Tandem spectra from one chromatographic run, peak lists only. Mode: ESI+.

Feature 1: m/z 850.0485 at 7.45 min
850.0413:31 847.5614:11 846.5359:9 808.9861:15 807.9971:100 807.9355:15 655.9755:9 563.9635:10 522.9975:11 496.0109:8 462.0138:9 431.9410:12 257.9502:12 184.0742:9

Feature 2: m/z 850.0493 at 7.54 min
850.0522:62 835.2777:13 808.9959:18 808.0051:100 807.9097:12 696.2151:10 693.7744:10 663.5517:15 563.9630:12 558.2290:11 523.9500:11 480.2540:10 387.2202:10 350.0928:11

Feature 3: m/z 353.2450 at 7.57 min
353.2468:100 351.1353:12 334.2625:14 331.3015:53 313.2947:9 302.7819:21 293.1340:9 289.2178:10 267.2001:14 264.2772:11 230.1417:9 173.0762:12 131.0885:11 96.0910:11

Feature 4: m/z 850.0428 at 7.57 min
850.0510:49 809.0109:15 808.0030:100 675.9854:12 543.9597:10 538.8366:10 364.2057:11 354.0203:12 319.9400:11 276.9820:12 268.9940:10 184.0730:12 161.0278:10 123.0825:12

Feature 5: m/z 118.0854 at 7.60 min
118.0853:100 75.0031:8

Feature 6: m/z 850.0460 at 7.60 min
850.0404:14 845.8535:10 809.0071:40 807.9928:100 695.9926:11 675.9785:15 607.9835:10 563.9725:11 507.5027:9 440.9947:9 431.9521:11 307.8567:10 236.9698:11 149.1286:10

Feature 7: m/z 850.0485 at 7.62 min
850.0589:50 809.0381:17 809.0025:17 808.0085:100 807.9214:15 782.3960:13 695.9968:11 572.1474:11 543.9800:13 359.9393:11 245.9496:11 235.9847:12 226.9483:14 184.0719:18

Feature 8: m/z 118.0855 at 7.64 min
118.0853:100 97.9406:7

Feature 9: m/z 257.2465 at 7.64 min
257.2441:100 238.2213:10 219.1893:5 217.8819:9 210.8808:9 138.9062:10 137.0275:11 117.0879:16 103.0719:14 85.0967:9

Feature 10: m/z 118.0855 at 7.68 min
118.0852:100 117.9560:11 117.0707:12

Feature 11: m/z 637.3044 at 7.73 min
637.3062:100 582.2493:28 581.2449:93 525.1826:25 393.0836:15 370.9566:8 338.0313:7 337.0219:43 336.8336:7 313.2819:14 284.1041:7 261.0016:8 239.0451:9 187.0165:8

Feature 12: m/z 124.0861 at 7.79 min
124.0856:100 115.9649:12

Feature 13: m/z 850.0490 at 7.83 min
850.0524:71 809.0067:18 808.0020:100 675.9834:10 620.4061:7 612.5621:8 557.4200:8 548.5451:9 499.5360:14 471.9645:7 411.9436:8 361.0587:7 305.9771:9 255.1282:7

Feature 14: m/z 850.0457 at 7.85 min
850.0449:37 848.5400:8 833.8297:7 809.0093:25 808.0024:100 678.5693:7 676.9850:9 652.4157:8 520.3049:9 457.7015:7 340.8687:8 298.0697:6 238.0421:6 184.0706:7

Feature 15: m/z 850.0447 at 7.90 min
850.0411:40 830.5197:8 809.0095:17 807.9998:100 675.9686:26 563.9618:8 429.9501:8 349.0083:9 319.9339:9 268.0057:9 212.9153:10 175.9867:11 143.0112:9 142.9570:9

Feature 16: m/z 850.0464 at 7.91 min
850.0497:42 809.0009:38 808.9548:9 808.0004:100 807.5153:11 675.9904:32 543.9573:12 461.0913:9 457.1858:9 327.1287:9 249.1296:10 235.9708:9 203.7628:14 173.9478:11

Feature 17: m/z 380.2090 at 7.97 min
380.2077:18 359.1844:18 358.1970:20 357.1930:100 341.1737:16 339.1841:55 339.1348:18 337.1673:37 220.1427:14 209.0865:17 203.0189:31 189.0043:28 185.0096:19 174.9876:26

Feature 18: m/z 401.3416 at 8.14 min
401.3435:100 399.2140:8 384.3206:11 383.3317:43 358.7712:9 346.1856:9 337.2015:9 258.1848:7 257.2316:11 253.1985:7 211.9793:8 175.1050:14 175.0774:8 95.0831:9

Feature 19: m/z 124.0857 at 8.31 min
124.0885:100 115.9652:8 107.0630:10

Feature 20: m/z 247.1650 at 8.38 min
235.9026:6 212.1438:6 204.9101:13 203.1415:16 188.9909:8 124.0874:100

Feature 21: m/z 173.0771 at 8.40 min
173.0787:100 168.9709:9 155.0696:18 147.8372:6 147.0928:9 131.9263:11 130.9447:7 120.9457:8 102.9460:12

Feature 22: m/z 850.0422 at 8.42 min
850.0467:63 841.0652:8 810.0068:8 808.9962:13 808.0037:100 774.0223:9 675.9734:15 673.3578:9 563.9651:9 431.2551:11 387.3050:9 356.1767:9 284.0017:16 201.1671:13

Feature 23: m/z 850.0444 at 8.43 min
850.0460:46 809.9712:9 808.9906:36 807.9958:100 635.9749:7 633.2188:8 563.9641:15 432.8027:9 431.8654:9 412.2129:7 398.9539:7 305.9781:12 249.1290:7 146.9837:9

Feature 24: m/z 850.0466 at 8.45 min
850.0467:22 846.5764:9 808.9976:14 808.0000:100 720.5140:7 675.9765:9 655.9772:9 645.4952:7 497.1811:7 431.9442:7 318.9139:7 236.9584:11 175.9866:9 121.0970:7

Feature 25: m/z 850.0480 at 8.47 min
850.0416:25 847.7075:7 808.9955:15 808.0048:100 693.9875:7 676.0024:8 675.9776:6 603.9427:7 551.5231:6 523.9164:6 507.4917:6 506.4897:11 438.0144:9 314.9518:6

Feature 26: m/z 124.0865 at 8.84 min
124.0857:100 115.9647:19

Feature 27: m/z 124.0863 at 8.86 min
124.0858:100 115.9609:5

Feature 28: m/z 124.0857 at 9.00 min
124.0865:100 116.9711:8 82.9453:4

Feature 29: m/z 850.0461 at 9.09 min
850.0482:33 808.9438:10 808.0020:100 675.9775:20 655.9669:15 635.9742:11 563.9596:11 359.9418:14 339.9417:11 299.2561:15 243.9291:13 225.0357:12 184.0729:22 144.0722:13

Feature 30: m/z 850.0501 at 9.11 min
850.0509:25 848.4871:10 832.4498:12 810.0425:10 808.9955:19 807.9965:100 693.9998:9 675.9846:11 665.4819:8 591.7264:8 524.4946:12 517.7232:9 184.0747:20 167.9768:8

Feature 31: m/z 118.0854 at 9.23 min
118.0860:100 117.9576:36 116.9620:9

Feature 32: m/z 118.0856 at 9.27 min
118.0863:100 76.9318:5

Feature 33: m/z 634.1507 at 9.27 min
634.1508:100 447.1175:8 417.8995:7 373.1232:7 373.0921:8 300.0602:10 298.0746:8 289.0049:11 286.9908:7 228.0420:8 226.0377:11 184.8883:10 180.0656:8 167.0518:8

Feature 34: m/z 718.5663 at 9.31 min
718.5732:28 578.5176:9 577.5159:17 537.4895:2 531.2883:3 185.0773:6 184.0726:100 124.9991:7

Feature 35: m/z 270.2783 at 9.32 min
270.2813:100 226.0946:5 131.9727:7 85.0997:6

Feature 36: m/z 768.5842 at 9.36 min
768.5809:50 766.5461:4 766.5124:4 629.5479:11 628.5469:7 627.5311:20 563.5051:4 457.2319:4 341.3053:7 212.2401:3 194.9945:4 185.0771:19 184.0720:100 125.0008:5

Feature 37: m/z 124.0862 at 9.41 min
124.0868:100 115.9402:4

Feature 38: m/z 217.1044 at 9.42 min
217.1033:100 215.2638:10 194.0810:12 189.0817:11 176.9615:7 174.1004:7 151.9388:5 133.9314:16

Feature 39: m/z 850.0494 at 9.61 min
809.0826:11 809.0068:21 807.9973:100 747.6805:10 698.3292:13 675.9774:20 655.9742:10 635.9606:9 322.0271:11 305.9799:11 291.9418:8 283.9945:35 184.0711:28 167.9724:9

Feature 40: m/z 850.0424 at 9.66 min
850.0507:34 846.6111:24 835.4827:13 808.9905:29 808.0061:100 551.5230:16 543.9708:12 504.3427:19 478.3293:17 305.9791:27 283.9907:12 269.0078:13 245.9349:17 184.0748:85

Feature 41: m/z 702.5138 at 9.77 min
702.5093:42 699.5338:2 561.5201:2 390.2795:2 364.2614:5 339.2857:4 314.2741:5 313.2739:10 185.0737:6 184.0725:100

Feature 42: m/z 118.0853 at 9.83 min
118.0851:100 94.9408:3

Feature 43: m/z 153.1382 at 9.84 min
153.1400:100 142.9637:3 135.9291:5 110.0708:5 105.0441:8 97.0058:7

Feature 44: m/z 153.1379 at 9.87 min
153.1378:100 112.9619:8

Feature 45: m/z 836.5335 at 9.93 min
836.5333:25 834.5968:20 833.5948:13 832.5834:12 696.5048:17 695.5018:25 655.5596:8 653.5450:5 652.5367:13 651.5319:35 649.5115:10 185.0749:6 184.0729:100 146.9784:7

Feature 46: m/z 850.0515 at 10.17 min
850.0579:24 809.0003:18 808.0015:100 783.5531:12 782.5870:15 675.9744:12 599.4972:21 551.4720:13 543.9633:12 504.3538:17 478.3373:13 405.1698:10 184.0766:32 124.9996:11

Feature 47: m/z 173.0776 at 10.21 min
173.0781:100 154.9685:11 153.9593:13 85.9424:5

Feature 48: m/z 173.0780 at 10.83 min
173.0788:100 133.9306:9 130.1446:4

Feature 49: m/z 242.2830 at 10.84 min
242.2796:100 185.1092:16 161.9652:9 160.9137:12

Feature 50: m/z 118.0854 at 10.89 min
118.0853:100 115.9592:4

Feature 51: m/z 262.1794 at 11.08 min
262.1819:100 189.0947:12 184.1165:7 164.1127:6

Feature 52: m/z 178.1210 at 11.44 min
178.1237:100 171.9440:6 159.0948:7 153.9327:6 119.0489:20 118.0828:7 101.0977:5

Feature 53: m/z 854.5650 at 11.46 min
854.5714:100 852.4733:16 851.5386:11 807.9946:13 796.4932:19 795.4825:31 672.5000:16 671.5068:51 651.5212:12 649.5239:12 207.9967:37 184.0725:59 146.9820:32 86.0967:14

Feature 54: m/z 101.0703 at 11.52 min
101.0701:100 86.8712:5

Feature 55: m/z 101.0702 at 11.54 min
101.0702:100 98.0084:6

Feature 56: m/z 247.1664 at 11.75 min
247.1682:62 231.1127:11 208.1471:6 206.1143:7 205.1414:9 204.1558:9 199.9494:9 182.9774:6 166.1165:9 147.9786:9 147.0943:15 125.0867:8 124.0861:100 88.0738:8

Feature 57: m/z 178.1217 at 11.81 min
178.1240:100 161.0699:9 150.1018:7 139.0283:8 137.9204:7 135.9341:9 122.0569:11 121.0636:8 119.0874:12 119.0474:17

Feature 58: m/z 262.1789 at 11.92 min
262.1815:100 237.9922:7 193.8673:5 169.0878:4 161.0952:5 146.0725:7 133.0635:4 132.0852:6 106.0695:6

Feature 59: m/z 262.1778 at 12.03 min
262.1756:100 245.1631:12 239.9923:9 206.1141:17 204.1876:13 184.0329:5 170.9880:7 134.0696:8 123.0430:9 121.0694:10

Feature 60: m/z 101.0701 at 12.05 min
101.0691:100 98.0042:5 89.0046:13 83.0501:7

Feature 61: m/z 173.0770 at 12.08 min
173.0777:100 151.9377:8

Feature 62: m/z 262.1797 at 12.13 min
262.1769:100 234.8940:11 232.8733:10 228.8910:12 220.1972:15 220.1351:15 217.1522:10 205.1178:11 204.0064:11 192.1363:10 181.0371:15 178.0774:21 174.0615:13 137.0849:15

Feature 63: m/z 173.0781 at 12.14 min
173.0769:100 158.0687:11 133.9276:8 131.0847:12

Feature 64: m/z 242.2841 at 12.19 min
242.2810:100 228.8930:5 227.1518:5 219.9286:8 187.1111:12 182.1183:7 173.1039:8 140.9039:9

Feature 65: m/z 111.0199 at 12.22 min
109.0173:83 107.0112:50 106.0117:30 99.0005:53 98.0119:46 97.0093:54 88.0035:100 78.9955:16

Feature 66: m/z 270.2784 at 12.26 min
270.2808:100 268.2661:10 166.0811:8 153.0868:3 83.0831:10

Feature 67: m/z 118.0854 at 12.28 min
118.0845:100 76.9297:10

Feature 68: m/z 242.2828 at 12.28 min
242.2861:100 233.8955:6 228.8939:7 225.1352:7 214.1168:3 210.8800:7 203.1432:8 201.0993:7 200.1147:5 199.2234:9 174.1126:7 172.0960:9 162.0958:4 110.0682:10

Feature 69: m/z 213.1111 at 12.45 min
213.1122:100 195.1352:12 172.0871:16 132.0795:11 131.0852:8 130.0846:60 112.0471:5 97.1002:12 80.9423:12

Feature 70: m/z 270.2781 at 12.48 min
268.1590:82 254.2523:88 231.1224:56 227.2516:74 189.1123:59 186.1739:65 181.0690:44 162.0306:53 135.0026:100

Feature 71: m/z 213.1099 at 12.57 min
213.1098:81 195.1228:8 173.0967:16 171.1888:9 153.1682:15 130.0841:100 125.1074:17 113.8468:8 88.0411:15 85.0508:10 83.0836:14 80.9470:10 75.0243:10

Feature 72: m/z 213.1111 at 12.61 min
213.1108:100 172.9891:9 170.1920:23 130.9288:6 130.0883:51 129.9448:5 97.1030:10 84.0789:11

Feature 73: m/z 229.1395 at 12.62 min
229.1406:100 213.1080:6 212.1227:4 211.2137:7 211.1163:4 186.9715:7 175.1303:6 171.1027:5 163.9618:19 161.0180:4 147.9536:8 145.9533:6 137.9831:4 119.9735:5

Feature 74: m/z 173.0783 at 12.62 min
173.0770:100 148.9161:8 147.0659:8 87.0437:5

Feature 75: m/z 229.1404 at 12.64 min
229.1399:100 211.1285:11 204.9926:6 187.9855:5 166.0897:6 163.9640:10 149.0633:5 148.0863:10 145.9547:9 132.9866:6 131.9560:5 119.9738:10 117.9747:7 116.9361:6

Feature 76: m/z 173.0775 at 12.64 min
173.0780:100 149.9439:6 149.9184:4 116.0618:6 87.0461:6

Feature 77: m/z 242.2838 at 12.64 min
240.2267:70 217.9983:100 197.9884:70 133.9748:77 83.0860:100

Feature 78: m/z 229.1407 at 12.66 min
229.1404:100 211.1236:7 188.1400:8 186.9849:7 186.9699:6 167.0498:5 156.1014:12 149.0688:3 148.0889:6 145.9539:5 142.9908:10 127.9756:4 127.1046:6 119.9737:17

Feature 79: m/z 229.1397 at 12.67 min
229.1380:100 213.1209:7 189.1104:12 188.1138:7 186.9783:15 184.8875:6 169.9941:8 163.9635:25 153.1378:6 149.0702:6 148.0936:9 147.0864:9 145.9565:7 142.0292:7

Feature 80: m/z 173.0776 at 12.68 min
173.0784:100 151.9460:7 150.0676:8 149.9414:5 127.9510:7 87.0436:8

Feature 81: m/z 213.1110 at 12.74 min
213.1120:100 171.1895:8 170.1927:30 157.1434:8 147.0821:10 131.0857:8 130.0846:73 107.0728:11

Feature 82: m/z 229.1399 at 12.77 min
229.1390:100 213.1010:7 211.1254:4 210.1451:8 165.9622:13 163.9658:15 161.9754:8 134.0706:5 119.9752:6 82.9436:4

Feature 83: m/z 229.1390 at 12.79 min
229.1396:100 211.1246:16 211.1017:8 210.0535:5 189.1139:5 186.1004:10 163.9672:5 153.1356:7 148.0862:8 145.9552:8 138.9056:8 118.9676:6 115.9677:5 103.0037:6

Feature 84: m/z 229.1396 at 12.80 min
229.1412:100 212.2455:9 189.1149:8 186.9767:7 183.9658:7 181.9760:7 181.0795:9 170.9931:8 147.9536:6 145.9562:8 142.9876:8 119.9726:8 118.9700:13

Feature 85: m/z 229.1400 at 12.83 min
229.1399:100 224.9925:5 211.1253:11 193.1583:10 187.9816:7 186.9802:6 181.9762:6 174.1471:6 164.9647:10 163.9604:10 150.0673:6 145.9522:10 101.0824:9 86.0956:5

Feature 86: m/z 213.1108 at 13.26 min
213.1107:71 199.1337:8 195.1220:8 170.1898:12 131.0906:20 131.0739:15 130.0843:100 124.1194:9

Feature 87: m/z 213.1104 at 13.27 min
213.1123:89 171.1921:18 170.1872:12 167.9487:6 154.1661:7 153.0612:12 149.9422:8 144.9587:11 131.0905:5 130.0870:100 125.1371:8

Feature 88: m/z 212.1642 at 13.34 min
212.1617:55 190.9763:6 171.1922:15 170.1925:25 170.1283:9 169.1788:8 155.2035:4 153.1631:21 142.0962:10 131.0864:9 130.0874:100 127.0322:9 110.0945:8

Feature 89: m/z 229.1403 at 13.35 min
229.1407:100 211.1251:4 209.0825:7 184.8882:10 171.9889:7 169.9890:6 165.9630:13 163.9615:11 161.0194:10 156.9814:7 149.0680:7 145.9544:7

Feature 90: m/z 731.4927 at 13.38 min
731.4839:17 729.5234:3 728.5257:6 727.9778:3 689.4456:3 688.4443:14 687.4429:54 687.3739:4 686.4398:38 685.4349:3 663.4527:3 588.5394:3 185.0757:4 184.0724:100

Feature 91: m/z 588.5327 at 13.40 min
588.5352:100 586.4041:2 585.5568:3 531.2554:2 529.8544:2 464.8327:2 392.2342:2 309.1401:2 281.0888:2 269.1395:2 221.1194:2 192.1454:2 177.9422:2 115.9619:2

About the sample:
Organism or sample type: Mus musculus
MS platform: maXis
Title: CalTech murine model autism study
Keywords: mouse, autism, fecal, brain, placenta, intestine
